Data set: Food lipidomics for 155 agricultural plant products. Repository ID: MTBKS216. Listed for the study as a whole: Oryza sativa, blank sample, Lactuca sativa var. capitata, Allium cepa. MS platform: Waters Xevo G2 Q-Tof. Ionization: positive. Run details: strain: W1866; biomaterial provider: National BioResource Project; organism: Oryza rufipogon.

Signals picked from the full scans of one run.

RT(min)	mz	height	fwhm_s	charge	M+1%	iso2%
7.36	195.0979	7.6e2	5	-	-	-
7.36	936.8084	7.5e2	5	-	-	-
7.38	897.7407	1.3e3	7	-	-	-
7.38	267.1509	8.2e2	10	-	-	-
7.38	945.8394	7.5e2	9	-	-	-
7.38	205.0893	7.2e2	16	-	-	-
7.38	237.1761	7.2e2	6	-	-	-
7.40	1036.8310	1.7e3	6	-	-	-
7.40	103.1122	1.5e3	10	-	-	-
7.40	923.7653	1.2e3	9	-	-	-
7.40	907.8086	6.8e2	5	-	-	-
7.42	871.7525	1.0e3	3	-	-	-
7.42	959.8238	8.5e2	11	-	-	-
7.42	800.7507	7.7e2	5	-	-	-
7.42	197.1200	7.0e2	6	-	-	-
7.42	155.1097	6.8e2	9	-	-	-
7.42	738.6698	5.9e2	9	-	-	-
7.43	902.7917	1.0e3	9	-	-	-
7.44	909.6894	1.5e3	7	-	-	-
7.44	151.0970	8.6e2	13	-	-	-
7.44	855.7582	8.2e2	6	-	-	-
7.44	229.1428	7.3e2	11	-	-	-
7.44	167.1073	7.2e2	20	-	-	-
7.46	171.1490	1.1e3	13	-	-	-
7.46	903.7632	1.0e3	11	-	-	-
7.46	371.3159	9.7e2	12	-	-	-
7.46	420.3277	9.1e2	9	-	-	-
7.46	428.3811	7.5e2	11	-	-	-
7.46	444.4041	6.4e2	6	-	-	-
7.47	157.0866	7.3e2	4	-	-	-
7.47	223.0988	6.8e2	6	-	-	-
7.49	765.6796	1.7e3	4	-	-	-
7.49	935.7078	1.3e3	7	-	-	-
7.49	187.0990	7.5e2	6	-	-	-
7.50	902.7641	7.9e2	12	-	-	-
7.50	942.7855	7.2e2	5	1	51	-
7.51	956.8155	1.8e3	11	-	-	-
7.51	205.0863	6.1e2	6	-	-	-
7.52	840.7073	1.4e3	5	-	-	-
7.52	151.0990	9.4e2	4	-	-	-
7.52	921.8323	8.1e2	12	-	-	-
7.52	283.1505	6.8e2	5	-	-	-
7.52	246.1721	6.6e2	15	-	-	-
7.52	185.1130	6.6e2	8	-	-	-
7.53	945.7617	8.8e2	6	-	-	-
7.54	980.2749	1.3e3	7	-	-	-
7.54	211.1343	1.1e3	9	-	-	-
7.54	699.6661	8.9e2	4	-	-	-
7.54	155.1067	8.1e2	4	-	-	-
7.55	944.7908	7.9e2	4	-	-	-
7.55	255.1595	7.3e2	10	-	-	-
7.55	151.0911	6.8e2	4	-	-	-
7.55	209.1196	6.3e2	4	-	-	-
7.55	986.8055	6.2e2	4	1	44	-
7.55	207.1614	6.2e2	3	-	-	-
7.56	981.2803	1.5e3	3	-	-	-
7.56	983.2769	1.1e3	4	-	-	-
7.56	652.5662	6.5e2	5	-	-	-
7.56	752.6778	8.7e2	9	-	-	-
7.56	201.1127	5.9e2	6	-	-	-
7.56	262.1656	5.8e2	3	-	-	-
7.57	753.6657	7.6e2	2	-	-	-
7.57	244.1583	6.2e2	1	-	-	-
7.57	931.8064	1.4e3	3	-	-	-
7.58	982.2529	1.2e3	2	-	-	-
7.58	195.1241	9.7e2	3	-	-	-
7.58	866.7355	7.6e2	4	-	-	-
7.58	253.1883	6.8e2	2	-	-	-
7.58	841.7091	6.0e2	2	-	-	-
7.59	919.8059	1.7e3	3	-	-	-
7.59	420.3199	1.3e3	4	-	-	-
7.59	444.4031	9.5e2	4	-	-	-
7.59	239.1253	7.3e2	3	-	-	-
7.59	729.6416	6.1e2	4	-	-	-
7.60	193.1480	9.2e2	4	-	-	-
7.60	211.1358	9.0e2	9	-	-	-
7.60	1013.8372	7.8e2	4	1	43	-
7.60	981.2397	6.8e2	3	-	-	-
7.60	1012.8646	6.6e2	5	-	-	-
7.60	947.8493	9.4e2	5	-	-	-
7.60	267.1561	6.6e2	5	-	-	-
7.61	156.1144	6.6e2	10	-	-	-
7.62	293.1924	6.5e2	4	-	-	-
7.62	923.7790	6.1e2	4	-	-	-
7.63	183.1020	1.1e3	33	-	-	-
7.63	371.3081	9.5e2	6	-	-	-
7.63	213.1489	8.1e2	6	-	-	-
7.65	251.1853	1.5e3	5	-	-	-
7.65	129.1045	1.0e3	8	-	-	-
7.65	911.6981	9.8e2	5	-	-	-
7.65	857.7312	8.8e2	13	-	-	-
7.65	922.8270	8.1e2	5	-	-	-
7.65	171.1521	7.3e2	6	-	-	-
7.65	948.8528	6.6e2	5	-	-	-
7.66	932.8099	1.9e3	14	-	-	-
7.66	933.7462	6.3e2	4	-	-	-
7.66	114.0929	5.9e2	6	-	-	-
7.67	190.9579	1.7e3	57	-	-	-
7.67	921.3064	8.9e2	5	-	-	-
7.68	933.7919	1.4e3	6	-	-	-
7.68	905.7853	1.3e3	7	1	80	-
7.68	169.0872	1.3e3	28	-	-	-
7.68	898.6932	1.3e3	9	-	-	-
7.68	885.6899	1.0e3	4	-	-	-
7.68	913.6764	1.0e3	6	-	-	-
7.68	920.3078	8.0e2	6	-	-	-
7.68	157.0879	5.8e2	8	-	-	-
7.69	869.7126	1.3e3	8	1	70	-
7.69	897.6807	1.0e3	4	-	-	-
7.70	211.1328	1.6e3	17	-	-	-
7.70	420.3175	1.4e3	12	-	-	-
7.70	934.7691	1.2e3	8	1	44	-
7.70	740.6831	7.8e2	9	-	-	-
7.70	930.8089	6.8e2	10	-	-	-
7.72	171.1474	1.4e3	10	-	-	-
7.72	944.8196	1.2e3	6	-	-	-
7.72	972.8368	7.0e2	8	-	-	-
7.72	130.1579	6.6e2	5	-	-	-
7.72	400.3454	5.9e2	4	-	-	-
7.73	957.8228	1.8e3	7	1	83	-
7.73	937.7233	8.1e2	5	1	67	-
7.73	141.0913	6.1e2	21	-	-	-
7.73	914.7635	6.0e2	4	-	-	-
7.75	921.8205	1.4e3	4	-	-	-
7.75	253.1405	1.1e3	8	-	-	-
7.75	750.7026	9.0e2	10	-	-	-
7.75	904.7958	9.0e2	9	-	-	-
7.75	399.3512	7.8e2	9	-	-	-
7.75	280.1630	6.3e2	15	-	-	-
7.76	197.1177	1.0e3	8	-	-	-
7.76	751.6964	7.8e2	5	-	-	-
7.76	692.6043	7.8e2	7	-	-	-
7.76	930.7952	7.0e2	6	-	-	-
7.78	267.1554	1.1e3	4	-	-	-
7.78	199.1702	6.6e2	6	-	-	-
7.80	919.8191	1.1e3	10	-	-	-
7.80	958.8447	9.4e2	6	-	-	-
7.80	864.6537	9.4e2	5	-	-	-
7.80	856.7378	8.4e2	6	-	-	-
7.80	857.7578	8.4e2	10	-	-	-
7.80	181.1221	7.0e2	8	-	-	-
7.81	818.6157	1.3e3	7	-	-	-
7.81	193.1405	8.9e2	11	-	-	-
7.81	309.2292	6.7e2	7	-	-	-
7.81	898.7754	6.4e2	10	-	-	-
7.83	819.6268	1.7e3	6	-	-	-
7.83	255.1596	7.0e2	8	-	-	-
7.84	871.7231	1.1e3	2	-	-	-
7.84	947.7639	8.6e2	11	-	-	-
7.85	708.6272	1.7e3	7	1	37	-
7.85	260.1457	8.2e2	4	1	30	-
7.85	805.7131	7.6e2	8	-	-	-
7.85	444.4026	6.8e2	36	-	-	-
7.86	806.7070	8.3e2	4	-	-	-
7.87	399.3428	1.3e3	24	-	-	-
7.87	239.1325	6.4e2	3	-	-	-
7.87	942.8036	6.0e2	5	-	-	-
7.88	420.3287	1.1e3	11	-	-	-
7.88	804.7069	9.9e2	7	-	-	-
7.89	420.3206	1.6e3	7	-	-	-
7.89	889.6652	1.2e3	7	-	-	-
7.89	754.6913	1.1e3	10	1	56	-
7.89	103.1129	1.1e3	15	-	-	-
7.89	151.0994	8.1e2	11	-	-	-
7.89	907.8116	7.4e2	5	-	-	-
7.89	807.7142	6.8e2	4	-	-	-
7.89	123.0829	6.7e2	17	-	-	-
7.89	795.7031	6.1e2	3	-	-	-
7.91	873.6906	1.8e3	7	1	79	-
7.91	910.7827	1.6e3	5	-	-	-
7.91	171.1481	9.8e2	42	-	-	-
7.91	155.1091	7.1e2	19	-	-	-
7.93	949.8511	1.9e3	9	-	-	-
7.93	938.7877	1.3e3	8	-	-	-
7.93	227.1317	1.2e3	4	-	-	-
7.95	1011.8431	1.4e3	7	-	-	-
7.95	1056.2871	1.1e3	7	-	-	-
7.95	450.3468	7.4e2	9	-	-	-
7.95	906.7930	6.2e2	7	-	-	-
7.98	780.7141	1.6e3	8	-	-	-
7.98	950.7836	8.8e2	11	1	69	67
7.98	215.1270	8.3e2	8	-	-	-
7.98	399.3477	8.2e2	29	1	38	-
7.98	918.6933	6.2e2	10	-	-	-
7.98	831.7359	5.8e2	5	-	-	-
8.00	942.8168	1.6e3	11	-	-	-
8.00	251.1843	1.6e3	27	-	-	-
8.02	151.0971	1.2e3	14	-	-	-
8.02	111.0906	7.7e2	8	-	-	-
8.04	881.7234	1.4e3	6	-	-	-
8.04	708.6147	8.3e2	7	-	-	-
8.04	151.0910	7.7e2	10	-	-	-
8.04	823.6972	7.4e2	11	-	-	-
8.04	205.0831	6.4e2	12	-	-	-
8.08	780.7024	1.3e3	13	-	-	-
8.08	227.1193	9.0e2	12	-	-	-
8.09	882.7679	1.1e3	4	-	-	-
8.09	195.1286	9.7e2	9	-	-	-
8.09	833.7137	7.3e2	11	-	-	-
8.09	157.0870	6.1e2	14	-	-	-
